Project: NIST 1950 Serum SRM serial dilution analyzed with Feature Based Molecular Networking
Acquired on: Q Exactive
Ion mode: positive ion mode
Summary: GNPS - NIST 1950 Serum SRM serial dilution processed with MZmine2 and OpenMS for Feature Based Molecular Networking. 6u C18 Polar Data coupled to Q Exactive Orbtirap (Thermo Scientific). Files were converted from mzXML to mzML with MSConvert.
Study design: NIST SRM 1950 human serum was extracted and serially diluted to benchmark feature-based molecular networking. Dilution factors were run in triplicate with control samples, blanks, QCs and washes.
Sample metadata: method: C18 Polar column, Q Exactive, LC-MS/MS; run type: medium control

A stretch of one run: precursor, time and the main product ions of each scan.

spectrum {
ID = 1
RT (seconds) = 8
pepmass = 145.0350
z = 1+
| m/z (Th) | height |
| :-: | :-: |
| 56.9652 | 5 |
| 62.9294 | 3 |
| 84.9597 | 100 |
| 97.0075 | 5 |
| 102.9702 | 31 |
| 120.9807 | 21 |
| 121.9661 | 18 |
| 122.0191 | 59 |
}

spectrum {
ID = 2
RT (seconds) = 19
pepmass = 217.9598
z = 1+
| m/z (Th) | height |
| :-: | :-: |
| 80.9479 | 15 |
| 128.9508 | 8 |
| 146.9611 | 6 |
| 149.0118 | 5 |
| 153.9367 | 5 |
| 176.9721 | 8 |
| 194.9437 | 100 |
| 195.9433 | 6 |
| 212.9551 | 6 |
| 217.9592 | 24 |
}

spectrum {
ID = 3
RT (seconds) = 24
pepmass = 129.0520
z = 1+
| m/z (Th) | height |
| :-: | :-: |
| 70.9421 | 37 |
| 86.0064 | 55 |
| 88.9525 | 70 |
| 97.0075 | 100 |
| 100.0245 | 11 |
| 106.9630 | 23 |
| 111.9683 | 40 |
| 120.0236 | 29 |
| 124.9738 | 12 |
| 129.0522 | 69 |
}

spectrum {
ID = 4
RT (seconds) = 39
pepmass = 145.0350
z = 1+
| m/z (Th) | height |
| :-: | :-: |
| 56.9652 | 4 |
| 62.9294 | 4 |
| 84.9597 | 100 |
| 97.0076 | 7 |
| 102.9702 | 29 |
| 120.9807 | 23 |
| 121.9661 | 22 |
| 122.0191 | 72 |
}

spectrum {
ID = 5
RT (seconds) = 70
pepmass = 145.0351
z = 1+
| m/z (Th) | height |
| :-: | :-: |
| 56.9652 | 3 |
| 84.9597 | 100 |
| 97.0077 | 5 |
| 102.9702 | 32 |
| 120.9807 | 22 |
| 121.9660 | 16 |
| 122.0191 | 68 |
| 138.9917 | 3 |
}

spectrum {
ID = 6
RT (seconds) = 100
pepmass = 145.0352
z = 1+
| m/z (Th) | height |
| :-: | :-: |
| 56.9652 | 5 |
| 84.9598 | 100 |
| 97.0075 | 6 |
| 102.9703 | 30 |
| 120.9808 | 19 |
| 121.9661 | 15 |
| 122.0192 | 67 |
}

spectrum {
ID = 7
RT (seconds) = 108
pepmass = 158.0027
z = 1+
| m/z (Th) | height |
| :-: | :-: |
| 55.9348 | 64 |
| 97.0075 | 43 |
| 106.9918 | 32 |
| 111.9682 | 20 |
| 125.0024 | 100 |
| 125.9608 | 20 |
| 128.9506 | 67 |
| 135.9453 | 32 |
| 146.9612 | 67 |
| 153.9558 | 31 |
}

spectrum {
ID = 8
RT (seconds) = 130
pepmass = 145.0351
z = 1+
| m/z (Th) | height |
| :-: | :-: |
| 56.9652 | 4 |
| 84.9597 | 100 |
| 97.0075 | 6 |
| 102.9702 | 32 |
| 120.9807 | 22 |
| 121.9660 | 14 |
| 122.0191 | 69 |
}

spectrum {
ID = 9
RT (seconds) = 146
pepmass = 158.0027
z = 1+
| m/z (Th) | height |
| :-: | :-: |
| 55.9348 | 51 |
| 97.0075 | 40 |
| 106.9918 | 29 |
| 111.9682 | 19 |
| 125.0024 | 100 |
| 125.9609 | 19 |
| 128.9506 | 57 |
| 135.9453 | 28 |
| 146.9612 | 55 |
| 153.9558 | 27 |
}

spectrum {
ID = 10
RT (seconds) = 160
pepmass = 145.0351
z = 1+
| m/z (Th) | height |
| :-: | :-: |
| 56.9652 | 4 |
| 84.9597 | 100 |
| 97.0075 | 7 |
| 102.9701 | 33 |
| 120.9807 | 24 |
| 121.9660 | 12 |
| 122.0191 | 70 |
}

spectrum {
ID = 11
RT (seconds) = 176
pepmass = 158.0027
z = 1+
| m/z (Th) | height |
| :-: | :-: |
| 55.9348 | 61 |
| 90.9476 | 16 |
| 97.0075 | 42 |
| 106.9918 | 32 |
| 125.0024 | 100 |
| 125.9609 | 20 |
| 128.9506 | 61 |
| 135.9453 | 31 |
| 146.9612 | 55 |
| 153.9558 | 30 |
}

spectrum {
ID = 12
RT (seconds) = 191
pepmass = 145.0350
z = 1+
| m/z (Th) | height |
| :-: | :-: |
| 56.9651 | 4 |
| 62.9294 | 4 |
| 84.9597 | 100 |
| 97.0076 | 8 |
| 102.9702 | 31 |
| 120.9807 | 22 |
| 121.9660 | 28 |
| 122.0191 | 85 |
}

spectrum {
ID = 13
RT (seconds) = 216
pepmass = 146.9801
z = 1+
| m/z (Th) | height |
| :-: | :-: |
| 64.9275 | 20 |
| 84.9597 | 18 |
| 88.9526 | 18 |
| 97.0076 | 17 |
| 105.9539 | 9 |
| 122.0191 | 11 |
| 123.0226 | 8 |
| 123.9643 | 100 |
| 124.0148 | 56 |
| 142.0256 | 14 |
}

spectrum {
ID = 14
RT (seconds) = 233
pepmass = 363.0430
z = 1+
| m/z (Th) | height |
| :-: | :-: |
| 84.9598 | 6 |
| 89.1183 | 6 |
| 113.0316 | 6 |
| 172.7979 | 6 |
| 208.0391 | 10 |
| 226.0509 | 9 |
| 232.9289 | 8 |
| 335.0490 | 45 |
| 353.0594 | 100 |
| 363.0431 | 53 |
}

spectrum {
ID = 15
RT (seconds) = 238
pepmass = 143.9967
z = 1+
| m/z (Th) | height |
| :-: | :-: |
| 56.9652 | 12 |
| 70.0128 | 7 |
| 79.0180 | 73 |
| 84.9597 | 100 |
| 88.0231 | 61 |
| 102.9702 | 33 |
| 120.0236 | 8 |
| 120.9807 | 20 |
| 121.9660 | 18 |
| 122.0191 | 39 |
}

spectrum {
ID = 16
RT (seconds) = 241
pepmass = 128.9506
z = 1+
| m/z (Th) | height |
| :-: | :-: |
| 82.0653 | 8 |
| 86.0064 | 100 |
| 86.9557 | 5 |
| 88.9524 | 29 |
| 95.0116 | 25 |
| 95.0311 | 14 |
| 97.0076 | 34 |
| 106.9631 | 8 |
| 111.9683 | 39 |
| 120.0237 | 10 |
}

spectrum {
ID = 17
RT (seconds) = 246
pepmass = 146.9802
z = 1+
| m/z (Th) | height |
| :-: | :-: |
| 64.9276 | 14 |
| 84.9598 | 27 |
| 88.9525 | 15 |
| 97.0076 | 18 |
| 105.9540 | 11 |
| 122.0192 | 11 |
| 123.9643 | 100 |
| 124.0148 | 49 |
| 142.0255 | 13 |
| 146.9808 | 7 |
}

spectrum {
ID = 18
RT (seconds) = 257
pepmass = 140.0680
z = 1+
| m/z (Th) | height |
| :-: | :-: |
| 56.9652 | 99 |
| 74.0966 | 59 |
| 97.9913 | 5 |
| 100.0242 | 3 |
| 111.9682 | 4 |
| 114.0888 | 7 |
| 116.0017 | 5 |
| 116.9654 | 30 |
| 116.9721 | 7 |
| 140.0681 | 100 |
}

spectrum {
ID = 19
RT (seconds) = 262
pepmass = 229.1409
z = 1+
| m/z (Th) | height |
| :-: | :-: |
| 63.0614 | 6 |
| 124.1032 | 7 |
| 229.1416 | 100 |
}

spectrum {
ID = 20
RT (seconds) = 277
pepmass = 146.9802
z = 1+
| m/z (Th) | height |
| :-: | :-: |
| 64.9276 | 14 |
| 84.9597 | 24 |
| 88.9527 | 10 |
| 97.0077 | 8 |
| 120.9810 | 9 |
| 122.0190 | 11 |
| 123.9644 | 100 |
| 124.0150 | 51 |
| 142.0255 | 7 |
| 146.9806 | 7 |
}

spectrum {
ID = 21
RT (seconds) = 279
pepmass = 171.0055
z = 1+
| m/z (Th) | height |
| :-: | :-: |
| 90.9031 | 5 |
| 99.0033 | 12 |
| 107.9504 | 7 |
| 122.0192 | 59 |
| 125.9609 | 11 |
| 130.9664 | 11 |
| 132.0036 | 17 |
| 148.9771 | 33 |
| 149.9406 | 16 |
| 150.0142 | 100 |
}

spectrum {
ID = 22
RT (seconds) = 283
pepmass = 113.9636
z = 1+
| m/z (Th) | height |
| :-: | :-: |
| 71.0294 | 100 |
| 72.9374 | 41 |
| 80.0345 | 34 |
| 90.0009 | 4 |
| 90.9477 | 27 |
| 91.0010 | 5 |
| 91.0572 | 6 |
| 96.0808 | 5 |
| 108.9582 | 9 |
| 113.9637 | 7 |
}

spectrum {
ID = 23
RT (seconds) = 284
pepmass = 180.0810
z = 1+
| m/z (Th) | height |
| :-: | :-: |
| 56.9653 | 100 |
| 97.9915 | 34 |
| 111.9685 | 22 |
| 116.0020 | 40 |
| 116.9722 | 6 |
| 129.9791 | 12 |
| 134.0123 | 9 |
| 140.0684 | 4 |
| 157.9735 | 4 |
| 180.0810 | 44 |
}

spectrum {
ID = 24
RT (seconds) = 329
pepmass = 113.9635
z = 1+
| m/z (Th) | height |
| :-: | :-: |
| 71.0294 | 100 |
| 72.9374 | 30 |
| 80.0345 | 35 |
| 90.0005 | 6 |
| 90.9476 | 19 |
| 91.0008 | 8 |
| 99.0058 | 4 |
| 100.0243 | 5 |
| 108.9583 | 8 |
| 113.9638 | 4 |
}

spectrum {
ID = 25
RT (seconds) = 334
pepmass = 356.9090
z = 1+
| m/z (Th) | height |
| :-: | :-: |
| 90.9766 | 100 |
| 182.0989 | 6 |
| 212.0181 | 7 |
| 220.9345 | 62 |
| 297.8616 | 8 |
| 328.2527 | 7 |
| 333.8520 | 12 |
}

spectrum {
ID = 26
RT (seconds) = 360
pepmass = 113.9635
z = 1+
| m/z (Th) | height |
| :-: | :-: |
| 71.0293 | 100 |
| 72.9373 | 19 |
| 80.0345 | 40 |
| 90.0006 | 8 |
| 90.9476 | 11 |
| 91.0007 | 6 |
| 99.0058 | 6 |
| 100.0057 | 4 |
| 100.0240 | 6 |
| 108.9583 | 4 |
}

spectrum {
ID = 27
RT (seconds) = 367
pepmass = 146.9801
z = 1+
| m/z (Th) | height |
| :-: | :-: |
| 64.9276 | 18 |
| 83.0129 | 3 |
| 84.9598 | 5 |
| 105.9535 | 7 |
| 122.0193 | 3 |
| 123.9643 | 100 |
| 124.0148 | 18 |
| 142.0258 | 4 |
| 146.9802 | 5 |
}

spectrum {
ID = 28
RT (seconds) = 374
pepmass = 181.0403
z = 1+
| m/z (Th) | height |
| :-: | :-: |
| 56.9652 | 100 |
| 97.9912 | 30 |
| 111.9683 | 31 |
| 116.0019 | 34 |
| 116.9718 | 54 |
| 129.9789 | 24 |
| 139.9881 | 27 |
| 146.0827 | 16 |
| 157.9739 | 13 |
| 158.0244 | 19 |
}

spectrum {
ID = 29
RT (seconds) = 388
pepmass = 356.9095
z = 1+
| m/z (Th) | height |
| :-: | :-: |
| 53.0512 | 5 |
| 80.9481 | 7 |
| 90.9766 | 100 |
| 126.9664 | 6 |
| 127.8597 | 6 |
| 220.9343 | 54 |
| 228.7752 | 7 |
| 287.8849 | 8 |
| 288.9214 | 14 |
| 333.8521 | 24 |
}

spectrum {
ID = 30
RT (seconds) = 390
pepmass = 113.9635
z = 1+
| m/z (Th) | height |
| :-: | :-: |
| 71.0293 | 100 |
| 72.9373 | 11 |
| 80.0345 | 36 |
| 90.0007 | 8 |
| 90.9476 | 7 |
| 91.0008 | 7 |
| 99.0060 | 7 |
| 100.0058 | 5 |
| 100.0243 | 6 |
}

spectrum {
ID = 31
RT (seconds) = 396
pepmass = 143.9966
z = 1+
| m/z (Th) | height |
| :-: | :-: |
| 56.9652 | 14 |
| 62.9294 | 5 |
| 70.0127 | 9 |
| 79.0180 | 100 |
| 84.9597 | 11 |
| 88.0231 | 76 |
| 97.0284 | 4 |
| 102.9702 | 3 |
| 121.9660 | 29 |
| 122.0191 | 7 |
}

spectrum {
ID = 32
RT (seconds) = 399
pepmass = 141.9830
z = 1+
| m/z (Th) | height |
| :-: | :-: |
| 56.9652 | 9 |
| 70.0127 | 11 |
| 79.0180 | 100 |
| 88.0231 | 82 |
| 97.0284 | 5 |
| 113.9636 | 4 |
}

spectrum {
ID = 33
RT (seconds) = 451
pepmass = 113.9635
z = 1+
| m/z (Th) | height |
| :-: | :-: |
| 59.0608 | 3 |
| 71.0293 | 100 |
| 72.9373 | 4 |
| 80.0344 | 35 |
| 90.0006 | 9 |
| 91.0006 | 6 |
| 99.0058 | 10 |
| 100.0059 | 6 |
| 100.0242 | 6 |
}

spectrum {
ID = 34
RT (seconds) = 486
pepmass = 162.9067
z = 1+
| m/z (Th) | height |
| :-: | :-: |
| 84.9597 | 6 |
| 100.0241 | 5 |
| 105.0334 | 100 |
| 122.0710 | 5 |
| 123.0793 | 8 |
| 131.9726 | 4 |
| 136.0863 | 5 |
| 139.9817 | 15 |
| 140.0295 | 8 |
| 140.0814 | 5 |
}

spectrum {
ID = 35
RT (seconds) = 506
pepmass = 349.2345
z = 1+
| m/z (Th) | height |
| :-: | :-: |
| 54.0742 | 5 |
| 72.9596 | 6 |
| 90.9767 | 47 |
| 136.9750 | 7 |
| 349.2347 | 100 |
}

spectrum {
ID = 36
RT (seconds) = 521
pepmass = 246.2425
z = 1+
| m/z (Th) | height |
| :-: | :-: |
| 85.1066 | 4 |
| 88.0753 | 4 |
| 121.8448 | 4 |
| 124.0869 | 100 |
| 128.9508 | 6 |
| 146.9614 | 16 |
| 176.9715 | 38 |
| 194.9822 | 17 |
| 204.9669 | 7 |
| 246.2424 | 91 |
}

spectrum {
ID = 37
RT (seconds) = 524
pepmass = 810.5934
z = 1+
| m/z (Th) | height |
| :-: | :-: |
| 86.0965 | 62 |
| 106.9531 | 6 |
| 146.9819 | 100 |
| 184.0732 | 65 |
| 399.6754 | 7 |
| 427.8761 | 6 |
| 431.6537 | 7 |
| 448.0224 | 7 |
| 627.5887 | 8 |
| 673.2881 | 7 |
}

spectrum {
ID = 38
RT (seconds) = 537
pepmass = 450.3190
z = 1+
| m/z (Th) | height |
| :-: | :-: |
| 156.8632 | 8 |
| 360.3236 | 44 |
| 450.3188 | 100 |
}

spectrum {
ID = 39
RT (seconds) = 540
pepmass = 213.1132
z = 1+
| m/z (Th) | height |
| :-: | :-: |
| 60.0770 | 4 |
| 88.0757 | 20 |
| 90.9034 | 6 |
| 92.1279 | 5 |
| 112.8874 | 5 |
| 131.9291 | 12 |
| 148.9438 | 8 |
| 149.9404 | 32 |
| 213.1133 | 100 |
}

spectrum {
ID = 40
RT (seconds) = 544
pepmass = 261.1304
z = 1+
| m/z (Th) | height |
| :-: | :-: |
| 80.9481 | 5 |
| 90.9768 | 17 |
| 106.8518 | 5 |
| 253.7679 | 4 |
| 261.1306 | 100 |
}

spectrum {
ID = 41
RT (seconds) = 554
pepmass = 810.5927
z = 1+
| m/z (Th) | height |
| :-: | :-: |
| 71.0857 | 4 |
| 81.0700 | 4 |
| 86.0964 | 48 |
| 146.9816 | 100 |
| 184.0733 | 45 |
| 605.5502 | 12 |
| 626.5831 | 10 |
| 627.5178 | 18 |
| 750.5784 | 5 |
| 810.5995 | 5 |
}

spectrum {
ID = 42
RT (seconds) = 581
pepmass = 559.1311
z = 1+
| m/z (Th) | height |
| :-: | :-: |
| 91.0575 | 14 |
| 223.0640 | 3 |
| 225.0610 | 6 |
| 227.0397 | 3 |
| 287.0076 | 2 |
| 301.0583 | 5 |
| 357.0703 | 6 |
| 358.0681 | 5 |
| 359.0679 | 7 |
| 559.1316 | 100 |
}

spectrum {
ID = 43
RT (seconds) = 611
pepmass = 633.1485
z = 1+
| m/z (Th) | height |
| :-: | :-: |
| 91.0573 | 47 |
| 93.0544 | 18 |
| 225.0612 | 7 |
| 287.0068 | 6 |
| 288.0067 | 6 |
| 301.0595 | 17 |
| 357.0687 | 21 |
| 358.0679 | 17 |
| 359.0650 | 16 |
| 633.1496 | 100 |
}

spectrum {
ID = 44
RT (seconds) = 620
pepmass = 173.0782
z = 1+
| m/z (Th) | height |
| :-: | :-: |
| 62.9369 | 4 |
| 76.9623 | 5 |
| 83.8880 | 4 |
| 84.0813 | 6 |
| 98.9917 | 5 |
| 127.1640 | 6 |
| 149.9406 | 10 |
| 173.0786 | 100 |
}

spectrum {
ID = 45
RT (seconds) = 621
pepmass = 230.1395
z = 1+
| m/z (Th) | height |
| :-: | :-: |
| 118.9492 | 23 |
| 119.9570 | 13 |
| 120.9649 | 13 |
| 121.9726 | 68 |
| 136.9599 | 23 |
| 148.0872 | 12 |
| 165.9624 | 100 |
| 183.9729 | 10 |
| 188.9781 | 9 |
| 230.1422 | 71 |
}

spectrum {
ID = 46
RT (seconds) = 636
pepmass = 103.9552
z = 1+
| m/z (Th) | height |
| :-: | :-: |
| 62.9294 | 100 |
| 75.1001 | 77 |
}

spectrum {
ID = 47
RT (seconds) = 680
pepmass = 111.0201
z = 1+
| m/z (Th) | height |
| :-: | :-: |
| 70.0655 | 100 |
| 88.0043 | 32 |
| 89.0023 | 21 |
| 97.0094 | 66 |
}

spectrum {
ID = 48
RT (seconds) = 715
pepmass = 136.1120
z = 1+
| m/z (Th) | height |
| :-: | :-: |
| 108.0807 | 12 |
| 136.1122 | 100 |
}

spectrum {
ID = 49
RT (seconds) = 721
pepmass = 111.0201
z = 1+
| m/z (Th) | height |
| :-: | :-: |
| 62.8899 | 20 |
| 70.0653 | 100 |
| 88.0042 | 75 |
}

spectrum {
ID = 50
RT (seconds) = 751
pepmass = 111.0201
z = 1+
| m/z (Th) | height |
| :-: | :-: |
| 70.0655 | 100 |
| 88.0046 | 67 |
| 97.0097 | 87 |
| 98.0074 | 25 |
| 101.9669 | 20 |
}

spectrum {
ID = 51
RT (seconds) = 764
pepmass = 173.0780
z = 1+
| m/z (Th) | height |
| :-: | :-: |
| 61.9247 | 3 |
| 130.8429 | 3 |
| 133.0875 | 3 |
| 173.0786 | 100 |
}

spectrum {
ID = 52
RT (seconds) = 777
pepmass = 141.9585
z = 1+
| m/z (Th) | height |
| :-: | :-: |
| 56.9652 | 10 |
| 70.0128 | 13 |
| 79.0180 | 100 |
| 88.0232 | 67 |
| 97.0284 | 3 |
| 113.9637 | 4 |
}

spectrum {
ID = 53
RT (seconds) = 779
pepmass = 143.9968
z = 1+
| m/z (Th) | height |
| :-: | :-: |
| 56.9652 | 12 |
| 70.0128 | 13 |
| 79.0180 | 100 |
| 84.9597 | 6 |
| 88.0232 | 56 |
| 121.9661 | 13 |
}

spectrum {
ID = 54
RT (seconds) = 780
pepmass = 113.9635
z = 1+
| m/z (Th) | height |
| :-: | :-: |
| 71.0294 | 100 |
| 72.9374 | 10 |
| 80.0345 | 34 |
| 90.9477 | 6 |
| 91.0011 | 10 |
| 100.0243 | 5 |
}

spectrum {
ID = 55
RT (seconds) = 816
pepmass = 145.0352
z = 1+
| m/z (Th) | height |
| :-: | :-: |
| 56.9652 | 5 |
| 84.9598 | 100 |
| 97.0078 | 5 |
| 102.9703 | 32 |
| 120.9808 | 22 |
| 121.9662 | 12 |
| 122.0193 | 54 |
}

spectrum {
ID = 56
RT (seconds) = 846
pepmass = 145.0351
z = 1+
| m/z (Th) | height |
| :-: | :-: |
| 56.9652 | 4 |
| 62.9294 | 6 |
| 84.9598 | 100 |
| 97.0075 | 6 |
| 102.9702 | 33 |
| 120.9807 | 22 |
| 121.9660 | 33 |
| 122.0192 | 67 |
}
